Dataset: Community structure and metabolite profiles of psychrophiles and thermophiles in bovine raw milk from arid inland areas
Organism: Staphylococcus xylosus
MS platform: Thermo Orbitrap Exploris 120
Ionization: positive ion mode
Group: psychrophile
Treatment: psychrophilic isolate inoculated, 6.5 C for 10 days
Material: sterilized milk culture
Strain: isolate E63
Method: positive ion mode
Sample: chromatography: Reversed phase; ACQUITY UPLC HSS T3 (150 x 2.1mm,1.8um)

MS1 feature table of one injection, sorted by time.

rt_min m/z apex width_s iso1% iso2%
6.12 482.3251 5.3e4 5 - -
6.12 269.1753 5.2e4 2 - -
6.12 353.2694 5.2e4 7 - -
6.12 727.4657 4.9e4 2 - -
6.12 280.0973 4.8e4 3 - -
6.12 331.3406 4.7e4 2 - -
6.12 289.2937 4.6e4 2 - -
6.13 504.3243 1.1e5 7 - -
6.13 408.3532 7.8e4 17 - -
6.13 495.3011 7.5e4 11 - -
6.13 257.1001 7.2e4 6 - -
6.13 354.3737 5.0e4 3 - -
6.13 129.1024 4.6e4 3 - -
6.13 497.2176 1.5e5 3 - -
6.13 260.1074 5.3e4 3 - -
6.13 424.3638 4.7e4 4 - -
6.13 211.1697 4.6e4 2 - -
6.14 402.3949 4.3e5 2 35 -
6.14 277.1801 1.1e5 3 - -
6.14 651.2789 7.1e4 2 - -
6.14 109.1013 5.8e4 4 - -
6.14 323.2205 5.6e4 5 - -
6.14 445.3411 5.6e4 2 - -
6.14 193.1591 5.2e4 4 - -
6.14 165.9913 5.0e4 3 - -
6.14 584.4743 5.0e4 5 - -
6.14 128.0708 4.8e4 5 - -
6.14 312.3631 3.3e5 3 23 -
6.14 199.1696 1.7e5 3 - -
6.14 324.2514 1.6e5 3 - -
6.14 331.1810 1.4e5 2 - -
6.14 487.2984 1.3e5 33 - -
6.14 708.3967 1.1e5 23 - -
6.14 109.0225 6.6e4 2 - -
6.14 340.2851 4.8e4 2 - -
6.14 681.4503 4.5e4 8 - -
6.15 482.4059 6.1e4 13 - -
6.15 103.9558 6.0e4 2 - -
6.15 100.5129 5.3e4 5 - -
6.15 483.2023 4.9e4 2 - -
6.15 518.3774 4.8e4 3 - -
6.15 325.2168 6.4e4 2 - -
6.15 223.1696 6.3e4 6 - -
6.15 197.1329 6.1e4 2 - -
6.15 594.1597 5.2e4 10 - -
6.16 105.9507 8.1e4 13 - -
6.16 231.1244 6.8e4 8 - -
6.16 677.5015 6.8e4 4 - -
6.16 311.2221 6.2e4 11 - -
6.16 278.1543 6.0e4 10 - -
6.16 230.2482 5.5e4 22 - -
6.16 199.9883 5.5e4 3 - -
6.16 657.6229 4.5e4 3 - -
6.16 637.4920 9.9e4 8 - -
6.16 504.2812 7.7e4 3 - -
6.16 270.2434 6.7e4 5 - -
6.16 533.3601 6.5e4 6 - -
6.16 177.1641 5.6e4 6 - -
6.16 320.2568 5.6e4 2 - -
6.16 398.3868 5.3e4 19 - -
6.16 304.3003 4.7e4 6 - -
6.17 509.2364 1.3e5 4 - -
6.17 299.2586 1.2e5 8 - -
6.17 409.2567 7.0e4 2 - -
6.17 281.2480 6.3e4 12 - -
6.17 221.9942 4.5e4 7 - -
6.17 248.1704 4.4e4 2 - -
6.17 151.0967 4.3e4 2 - -
6.17 283.2273 6.4e4 5 - -
6.17 352.3581 5.5e4 6 - -
6.17 298.3113 5.3e4 3 - -
6.18 350.3424 2.7e5 3 22 -
6.18 297.0830 4.2e5 3 23 13
6.18 326.3786 2.6e5 3 - -
6.18 659.4723 1.2e5 8 - -
6.18 299.0624 8.6e4 3 - -
6.18 508.5823 6.5e4 10 - -
6.18 883.5453 5.7e4 1 - -
6.19 368.3533 1.8e5 3 - -
6.19 293.2118 1.3e5 7 - -
6.19 224.0634 8.9e4 2 - -
6.19 225.0610 7.6e4 2 - -
6.19 351.2528 7.1e4 3 - -
6.19 357.2806 6.5e4 1 - -
6.19 191.1070 5.6e4 2 - -
6.19 845.5436 5.0e4 3 - -
6.19 109.0225 1.0e5 2 - -
6.19 356.2801 8.2e4 4 - -
6.19 237.1853 8.1e4 6 - -
6.19 667.5111 6.1e4 28 - -
6.19 201.1641 5.8e4 4 - -
6.19 803.6916 5.3e4 4 - -
6.20 129.0660 6.0e4 3 - -
6.20 383.2049 5.7e4 3 - -
6.20 589.5190 5.2e4 5 - -
6.20 385.8360 1.4e5 3 - -
6.20 277.2167 1.0e5 8 - -
6.21 398.3412 3.5e5 35 61 -
6.21 833.5184 2.1e5 47 56 -
6.21 401.3459 8.5e4 8 - -
